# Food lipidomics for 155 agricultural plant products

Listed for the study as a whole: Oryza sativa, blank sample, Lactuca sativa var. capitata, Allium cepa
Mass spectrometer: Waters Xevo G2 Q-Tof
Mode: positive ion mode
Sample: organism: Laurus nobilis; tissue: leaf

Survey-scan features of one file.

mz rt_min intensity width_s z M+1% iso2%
483.304 1.19 1.0e3 3 - - -
383.256 1.19 9.4e2 5 - - -
221.191 1.19 7.8e2 3 - - -
202.164 1.19 4.7e2 5 - - -
399.243 1.19 4.1e2 2 - - -
397.229 1.19 4.1e2 3 - - -
781.459 1.20 4.0e2 4 - - -
153.129 1.20 4.0e2 2 - - -
467.316 1.20 9.5e2 2 - - -
469.334 1.20 9.2e2 3 - - -
251.175 1.20 8.1e2 2 - - -
528.404 1.20 4.9e2 1 - - -
463.283 1.20 4.2e2 2 - - -
232.207 1.20 3.8e2 2 - - -
231.140 1.20 1.3e3 3 - - -
399.255 1.20 7.7e2 2 - - -
316.322 1.20 7.6e2 3 - - -
226.211 1.20 6.5e2 2 - - -
401.267 1.20 6.0e2 4 - - -
369.246 1.20 4.8e2 2 - - -
499.305 1.20 4.3e2 2 - - -
251.165 1.21 6.0e2 6 - - -
443.285 1.21 3.9e2 2 - - -
486.366 1.21 4.2e2 3 - - -
204.185 1.21 4.0e2 3 - - -
149.930 1.22 9.7e2 5 - - -
501.317 1.22 6.9e2 2 - - -
253.182 1.22 5.7e2 2 - - -
190.957 1.22 5.5e2 7 - - -
484.329 1.22 4.9e2 1 - - -
177.127 1.22 4.0e2 1 - - -
234.158 1.22 7.0e2 5 - - -
486.338 1.22 6.3e2 4 - - -
188.959 1.22 6.2e2 5 - - -
247.206 1.22 4.2e2 1 - - -
780.468 1.23 1.0e3 2 - - -
583.347 1.23 4.2e2 3 - - -
249.144 1.23 9.5e2 2 - - -
204.180 1.23 6.9e2 2 - - -
170.125 1.23 5.0e2 2 - - -
